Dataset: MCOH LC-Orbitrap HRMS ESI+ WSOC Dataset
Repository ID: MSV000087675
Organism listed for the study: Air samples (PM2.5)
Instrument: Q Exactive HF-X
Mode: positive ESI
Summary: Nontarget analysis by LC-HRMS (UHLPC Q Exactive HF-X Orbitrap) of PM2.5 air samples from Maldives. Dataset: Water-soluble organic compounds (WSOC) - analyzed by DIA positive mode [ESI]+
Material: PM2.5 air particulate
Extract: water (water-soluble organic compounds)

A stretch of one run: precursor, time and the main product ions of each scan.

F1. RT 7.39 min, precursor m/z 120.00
{{55.0545, 1000} {56.0579, 50} {58.0654, 51} {60.0446, 107} {83.0930, 218}}

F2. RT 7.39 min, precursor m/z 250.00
{{51.0233, 131} {53.0389, 234} {55.0181, 129} {55.0545, 200} {56.0497, 86} {58.0654, 81} {59.0606, 1000} {63.0231, 80} {65.0387, 306} {67.0543, 112} {70.0652, 85} {77.0409, 117} {79.0590, 218} {80.0543, 132} {81.0772, 106} {83.0930, 94} {84.0874, 143} {89.0446, 99} {91.0594, 349} {93.0741, 113} {94.0694, 98} {95.0534, 266} {96.0487, 93} {99.0474, 118} {100.1154, 505} {103.0565, 80} {105.0459, 152} {105.0711, 81} {106.0663, 91} {109.0648, 84} {111.0440, 94} {115.0542, 163} {117.0574, 98} {121.0648, 83} {128.0620, 79} {130.0651, 82}}

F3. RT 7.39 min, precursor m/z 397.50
{{55.0545, 140} {59.0606, 625} {83.0930, 186} {91.0594, 43} {100.1154, 1000} {101.1177, 71}}

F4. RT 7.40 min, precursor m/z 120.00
{{55.0545, 1000} {56.0579, 45} {58.0654, 47} {60.0446, 115} {83.0930, 197}}

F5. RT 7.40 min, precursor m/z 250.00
{{51.0233, 109} {53.0389, 212} {55.0181, 125} {55.0545, 183} {56.0497, 80} {58.0654, 80} {59.0606, 1000} {65.0387, 283} {67.0543, 117} {77.0409, 105} {79.0590, 208} {80.0543, 129} {81.0772, 102} {83.0566, 74} {83.0930, 100} {84.0874, 141} {89.0446, 96} {91.0594, 361} {93.0741, 111} {94.0694, 96} {95.0534, 262} {96.0487, 90} {97.0681, 74} {99.0474, 125} {100.1154, 547} {103.0565, 73} {105.0459, 154} {105.0711, 78} {106.0663, 90} {109.0648, 80} {111.0440, 104} {115.0542, 167} {117.0574, 92} {121.0648, 83} {128.0620, 77} {130.0651, 85}}

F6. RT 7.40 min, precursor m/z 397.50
{{55.0545, 144} {59.0606, 629} {83.0930, 193} {91.0594, 49} {100.1154, 1000} {101.1177, 70}}

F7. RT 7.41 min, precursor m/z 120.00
{{55.0545, 1000} {56.0579, 47} {58.0654, 47} {60.0446, 108} {83.0930, 203}}

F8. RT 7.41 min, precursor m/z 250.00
{{51.0233, 103} {53.0389, 202} {55.0181, 125} {55.0545, 188} {56.0498, 78} {58.0654, 74} {59.0606, 1000} {65.0387, 280} {67.0543, 112} {77.0409, 100} {79.0590, 195} {80.0543, 120} {81.0772, 101} {83.0567, 79} {83.0930, 90} {84.0875, 118} {89.0446, 99} {91.0594, 346} {93.0741, 105} {94.0694, 96} {95.0535, 247} {96.0487, 79} {97.0681, 75} {99.0474, 119} {100.1155, 561} {105.0460, 146} {105.0711, 81} {106.0664, 73} {109.0648, 81} {111.0441, 107} {115.0543, 148} {117.0574, 82} {121.0648, 94} {125.0598, 73} {128.0621, 81} {130.0651, 76}}

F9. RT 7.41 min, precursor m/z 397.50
{{55.0545, 137} {59.0606, 542} {83.0930, 194} {91.0594, 42} {100.1154, 1000} {101.1177, 71}}

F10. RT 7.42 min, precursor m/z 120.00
{{55.0545, 1000} {56.0579, 52} {58.0654, 44} {60.0446, 101} {83.0930, 208}}

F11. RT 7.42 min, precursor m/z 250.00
{{51.0233, 104} {53.0389, 202} {55.0181, 131} {55.0545, 200} {56.0498, 83} {58.0654, 73} {59.0606, 1000} {63.0231, 69} {65.0387, 289} {67.0543, 107} {70.0652, 77} {77.0409, 101} {79.0590, 204} {80.0543, 118} {81.0772, 96} {83.0930, 88} {84.0874, 120} {89.0446, 85} {91.0594, 325} {93.0741, 103} {94.0694, 92} {95.0534, 240} {96.0487, 83} {99.0474, 107} {100.1155, 533} {105.0460, 144} {105.0711, 76} {106.0663, 83} {109.0648, 75} {111.0440, 107} {115.0542, 147} {117.0574, 82} {121.0648, 80} {125.0597, 73} {128.0621, 72} {130.0651, 73}}

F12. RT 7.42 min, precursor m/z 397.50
{{55.0545, 127} {59.0606, 516} {83.0931, 167} {100.1154, 1000} {101.1177, 70}}

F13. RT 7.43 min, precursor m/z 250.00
{{51.0233, 105} {53.0389, 203} {55.0182, 129} {55.0545, 199} {56.0498, 73} {58.0654, 69} {59.0606, 1000} {63.0231, 68} {65.0387, 273} {67.0544, 110} {70.0652, 71} {77.0409, 105} {79.0590, 190} {80.0543, 121} {81.0773, 89} {83.0567, 67} {83.0930, 96} {84.0875, 108} {89.0446, 77} {91.0594, 322} {93.0741, 105} {94.0694, 80} {95.0535, 228} {96.0487, 76} {99.0474, 98} {100.1155, 566} {103.0566, 66} {105.0460, 130} {105.0711, 72} {106.0664, 68} {111.0441, 117} {115.0543, 141} {117.0574, 74} {121.0648, 78} {125.0597, 66} {128.0621, 67}}

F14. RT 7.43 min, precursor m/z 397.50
{{55.0545, 165} {59.0606, 610} {83.0931, 192} {91.0594, 43} {100.1154, 1000} {101.1177, 69}}

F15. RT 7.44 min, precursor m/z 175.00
{{51.0233, 169} {53.0389, 153} {55.0545, 131} {56.0498, 109} {58.0654, 171} {62.9292, 124} {65.0387, 296} {67.0543, 134} {70.0652, 113} {72.0808, 283} {79.0590, 201} {80.0543, 104} {81.0773, 145} {91.0594, 277} {93.0741, 109} {95.0534, 196} {95.0898, 100} {98.9787, 99} {105.0460, 101} {106.0664, 118} {108.0569, 197} {109.0648, 97} {119.0492, 123} {120.0808, 553} {123.0667, 120} {124.0506, 107} {124.0757, 130} {133.0509, 343} {136.0757, 111} {138.9927, 138} {148.0757, 375} {150.0774, 1000} {150.0913, 153} {165.0772, 241} {166.0865, 113} {172.1696, 185}}

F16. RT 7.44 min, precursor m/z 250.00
{{51.0233, 110} {53.0389, 199} {55.0182, 127} {55.0545, 222} {56.0498, 73} {58.0654, 71} {59.0606, 1000} {63.0231, 68} {65.0387, 264} {67.0544, 106} {70.0652, 66} {77.0409, 101} {79.0590, 192} {80.0543, 115} {81.0772, 97} {83.0567, 69} {83.0930, 99} {84.0875, 110} {89.0446, 86} {91.0594, 313} {93.0741, 90} {94.0694, 83} {95.0535, 232} {96.0487, 80} {99.0474, 102} {100.1155, 692} {103.0566, 69} {105.0460, 130} {105.0711, 67} {106.0664, 67} {109.0648, 74} {111.0441, 113} {115.0543, 137} {117.0575, 74} {121.0648, 74} {125.0597, 69}}

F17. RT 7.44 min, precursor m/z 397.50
{{55.0545, 148} {59.0606, 552} {83.0930, 178} {100.1154, 1000} {101.1177, 71}}

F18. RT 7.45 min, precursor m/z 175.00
{{51.0233, 158} {53.0389, 154} {55.0181, 99} {55.0545, 125} {56.0498, 107} {58.0654, 188} {62.9292, 157} {65.0387, 286} {67.0543, 118} {70.0652, 112} {72.0808, 286} {79.0590, 214} {80.0543, 108} {81.0772, 151} {89.0657, 131} {91.0594, 270} {93.0741, 108} {95.0534, 185} {105.0711, 109} {106.0663, 124} {108.0568, 193} {119.0491, 122} {120.0808, 605} {122.0600, 103} {123.0667, 108} {124.0506, 115} {124.0757, 117} {133.0508, 323} {136.0756, 104} {138.9927, 202} {148.0757, 390} {150.0774, 1000} {150.0913, 169} {165.0771, 223} {166.0864, 114} {172.1695, 193}}

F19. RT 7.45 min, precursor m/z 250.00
{{51.0233, 106} {53.0389, 209} {55.0181, 128} {55.0545, 265} {56.0497, 68} {58.0654, 73} {59.0606, 1000} {63.0231, 66} {65.0387, 278} {67.0543, 112} {77.0409, 102} {79.0590, 194} {80.0543, 109} {81.0772, 92} {83.0566, 72} {83.0930, 118} {84.0874, 106} {89.0446, 78} {91.0594, 315} {93.0741, 96} {94.0694, 77} {95.0534, 231} {96.0487, 67} {99.0474, 95} {100.1154, 836} {103.0565, 66} {105.0459, 128} {105.0711, 79} {106.0663, 70} {109.0648, 73} {111.0440, 118} {115.0542, 134} {117.0574, 75} {121.0648, 82} {128.0621, 70} {130.0651, 65}}

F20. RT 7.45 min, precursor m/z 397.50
{{55.0545, 139} {59.0606, 502} {83.0930, 186} {100.1154, 1000} {101.1177, 72}}

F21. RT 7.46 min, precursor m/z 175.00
{{51.0233, 156} {53.0389, 148} {55.0545, 136} {56.0498, 108} {58.0654, 183} {62.9292, 148} {65.0387, 287} {67.0543, 133} {70.0652, 122} {72.0808, 285} {77.0409, 102} {79.0590, 209} {80.0543, 110} {81.0772, 161} {89.0658, 274} {91.0594, 281} {93.0741, 128} {95.0534, 209} {105.0711, 105} {106.0664, 120} {108.0569, 204} {109.0648, 122} {119.0492, 139} {120.0808, 614} {123.0667, 117} {124.0506, 101} {124.0757, 118} {133.0509, 349} {136.0757, 112} {138.9927, 163} {148.0757, 394} {150.0774, 1000} {150.0914, 182} {165.0772, 218} {166.0865, 138} {172.1695, 188}}

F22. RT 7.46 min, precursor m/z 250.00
{{51.0233, 73} {53.0389, 160} {55.0182, 111} {55.0545, 268} {56.0498, 58} {58.0654, 58} {59.0606, 851} {63.0231, 51} {65.0387, 212} {67.0544, 87} {70.0652, 56} {77.0409, 82} {79.0590, 150} {80.0543, 86} {81.0772, 70} {83.0567, 61} {83.0930, 122} {84.0875, 88} {89.0446, 58} {89.0658, 73} {91.0594, 241} {93.0741, 66} {94.0694, 65} {95.0534, 177} {96.0487, 58} {99.0474, 85} {100.1155, 1000} {101.1177, 70} {105.0460, 92} {105.0711, 55} {109.0648, 58} {111.0441, 86} {115.0542, 95} {117.0574, 58} {121.0648, 70} {125.0597, 53}}

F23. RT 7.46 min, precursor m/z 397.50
{{55.0545, 136} {59.0606, 536} {83.0930, 159} {100.1154, 1000} {101.1177, 75}}

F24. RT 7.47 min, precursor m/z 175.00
{{51.0233, 148} {53.0389, 172} {55.0545, 135} {56.0498, 102} {58.0654, 182} {62.9292, 160} {65.0387, 290} {67.0543, 130} {70.0652, 133} {72.0808, 300} {79.0590, 219} {80.0543, 112} {81.0772, 181} {89.0657, 445} {91.0594, 284} {93.0741, 123} {95.0534, 192} {98.9787, 102} {105.0711, 114} {106.0664, 136} {108.0568, 178} {109.0648, 109} {119.0492, 132} {120.0808, 565} {122.0600, 105} {123.0667, 112} {124.0757, 122} {133.0509, 339} {136.0757, 103} {138.9927, 166} {148.0757, 406} {150.0774, 1000} {150.0913, 162} {165.0771, 188} {166.0864, 131} {172.1696, 186}}

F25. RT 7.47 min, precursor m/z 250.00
{{51.0233, 50} {53.0389, 115} {55.0182, 70} {55.0545, 250} {58.0654, 40} {59.0606, 577} {65.0387, 150} {67.0543, 64} {77.0409, 66} {79.0590, 110} {80.0543, 62} {81.0772, 48} {83.0566, 42} {83.0930, 114} {84.0874, 56} {89.0446, 42} {89.0657, 71} {91.0594, 185} {93.0741, 50} {94.0694, 45} {95.0534, 133} {99.0474, 60} {100.1154, 1000} {101.1177, 69} {103.0565, 41} {105.0459, 74} {105.0711, 42} {106.0663, 40} {109.0648, 41} {111.0440, 64} {115.0542, 84} {117.0573, 42} {121.0648, 47} {128.0620, 42} {130.0651, 40} {149.0598, 41}}

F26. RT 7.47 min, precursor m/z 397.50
{{55.0545, 163} {59.0606, 596} {83.0930, 192} {91.0594, 41} {100.1154, 1000} {101.1177, 76}}

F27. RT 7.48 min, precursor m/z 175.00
{{51.0233, 215} {53.0389, 168} {55.0545, 148} {56.0498, 114} {58.0654, 186} {62.9292, 133} {63.0231, 104} {65.0387, 350} {67.0543, 137} {70.0652, 103} {72.0808, 279} {77.0409, 106} {79.0590, 229} {80.0543, 123} {81.0772, 159} {89.0657, 619} {91.0594, 299} {93.0741, 122} {95.0534, 206} {105.0460, 109} {106.0664, 137} {108.0568, 177} {109.0648, 113} {119.0492, 123} {120.0808, 581} {122.0600, 111} {123.0667, 113} {124.0757, 113} {133.0509, 344} {138.9927, 164} {148.0757, 388} {150.0774, 1000} {150.0913, 190} {165.0772, 168} {166.0864, 131} {172.1695, 164}}

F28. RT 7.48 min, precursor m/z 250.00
{{53.0389, 75} {55.0182, 51} {55.0545, 219} {59.0606, 425} {65.0387, 110} {67.0543, 41} {77.0409, 51} {79.0590, 70} {80.0543, 41} {83.0930, 106} {84.0874, 41} {89.0657, 72} {91.0594, 126} {95.0534, 90} {100.1154, 1000} {101.1177, 69} {105.0459, 50} {111.0440, 45} {115.0542, 55}}

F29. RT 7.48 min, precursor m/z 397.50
{{55.0545, 141} {59.0606, 522} {83.0930, 186} {91.0594, 44} {100.1154, 1000} {101.1177, 79}}

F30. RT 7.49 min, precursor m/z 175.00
{{51.0233, 190} {53.0389, 180} {55.0545, 163} {56.0498, 114} {58.0654, 212} {62.9292, 146} {65.0387, 350} {67.0543, 151} {70.0652, 141} {72.0808, 305} {77.0409, 132} {79.0590, 222} {80.0543, 138} {81.0772, 194} {89.0657, 923} {91.0594, 321} {93.0741, 131} {95.0534, 246} {98.9787, 113} {105.0711, 119} {106.0664, 111} {108.0568, 193} {109.0648, 122} {119.0492, 139} {120.0808, 608} {122.0600, 108} {123.0667, 140} {124.0756, 120} {133.0508, 353} {138.9927, 187} {148.0757, 406} {150.0774, 1000} {150.0914, 172} {165.0771, 180} {166.0863, 144} {172.1695, 194}}

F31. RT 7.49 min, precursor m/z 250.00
{{53.0389, 64} {55.0181, 48} {55.0545, 211} {59.0606, 337} {65.0387, 91} {77.0409, 44} {79.0590, 63} {83.0930, 98} {89.0657, 78} {91.0594, 114} {95.0534, 82} {100.1154, 1000} {101.1177, 64} {105.0459, 43} {115.0542, 49}}

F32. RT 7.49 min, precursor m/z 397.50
{{55.0545, 150} {59.0606, 600} {83.0930, 173} {91.0594, 41} {100.1154, 1000} {101.1177, 81}}

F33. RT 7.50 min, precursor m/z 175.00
{{51.0233, 196} {53.0389, 158} {55.0181, 113} {55.0545, 144} {58.0654, 173} {62.9292, 140} {63.0231, 100} {65.0387, 321} {67.0544, 127} {70.0652, 104} {72.0808, 227} {77.0409, 109} {79.0590, 175} {80.0543, 120} {81.0772, 168} {89.0658, 1000} {91.0594, 256} {93.0741, 129} {95.0535, 209} {95.0898, 110} {98.9787, 124} {105.0459, 101} {105.0711, 115} {106.0664, 116} {108.0569, 156} {109.0648, 119} {119.0492, 116} {120.0808, 530} {133.0509, 297} {138.9927, 109} {148.0757, 338} {150.0774, 872} {150.0913, 143} {165.0772, 121} {166.0865, 108} {172.1695, 164}}

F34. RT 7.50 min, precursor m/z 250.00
{{53.0389, 68} {55.0182, 47} {55.0545, 236} {59.0606, 312} {65.0387, 85} {77.0409, 47} {79.0590, 63} {83.0930, 102} {89.0658, 85} {91.0594, 107} {95.0534, 77} {100.1155, 1000} {101.1177, 65} {105.0460, 45} {115.0542, 48}}

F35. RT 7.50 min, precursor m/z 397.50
{{55.0545, 156} {59.0606, 625} {83.0931, 182} {91.0594, 43} {100.1155, 1000} {101.1177, 83}}

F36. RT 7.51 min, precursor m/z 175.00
{{51.0233, 120} {53.0389, 120} {55.0182, 76} {55.0545, 107} {56.0498, 77} {58.0654, 139} {62.9292, 127} {65.0387, 231} {67.0544, 100} {70.0652, 94} {72.0808, 222} {77.0409, 77} {79.0590, 161} {81.0772, 122} {89.0657, 1000} {91.0594, 233} {93.0741, 93} {95.0535, 136} {98.9787, 84} {105.0711, 79} {106.0664, 90} {108.0569, 130} {109.0648, 92} {119.0492, 84} {120.0808, 413} {121.0648, 76} {122.0601, 79} {124.0757, 78} {133.0509, 232} {138.9927, 150} {148.0757, 287} {150.0774, 726} {150.0914, 136} {165.0773, 95} {166.0863, 104} {172.1696, 136}}

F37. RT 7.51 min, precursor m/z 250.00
{{53.0389, 51} {55.0545, 200} {59.0606, 265} {65.0387, 66} {79.0590, 50} {83.0930, 94} {89.0657, 89} {91.0594, 83} {95.0534, 63} {100.1154, 1000} {101.1177, 65}}

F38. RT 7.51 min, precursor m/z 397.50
{{55.0545, 191} {59.0606, 652} {83.0930, 220} {91.0594, 52} {100.1154, 1000} {101.1177, 89}}

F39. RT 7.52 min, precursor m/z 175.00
{{51.0233, 110} {53.0389, 95} {55.0545, 92} {56.0498, 77} {58.0654, 115} {62.9292, 92} {65.0387, 188} {67.0543, 80} {69.0700, 66} {70.0652, 77} {72.0808, 189} {79.0590, 131} {80.0543, 71} {81.0772, 110} {89.0657, 1000} {91.0594, 193} {93.0741, 89} {95.0534, 120} {98.9787, 73} {99.0474, 68} {106.0664, 82} {108.0569, 103} {109.0648, 77} {119.0492, 75} {120.0808, 389} {123.0668, 70} {133.0509, 188} {136.0757, 69} {138.9927, 171} {140.9910, 82} {148.0757, 242} {150.0774, 569} {150.0914, 116} {165.0773, 72} {166.0863, 81} {172.1695, 105}}

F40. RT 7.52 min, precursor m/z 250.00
{{53.0389, 49} {55.0545, 216} {59.0606, 243} {65.0387, 62} {79.0590, 43} {83.0930, 93} {89.0658, 84} {91.0594, 74} {95.0535, 59} {100.1155, 1000} {101.1177, 64}}
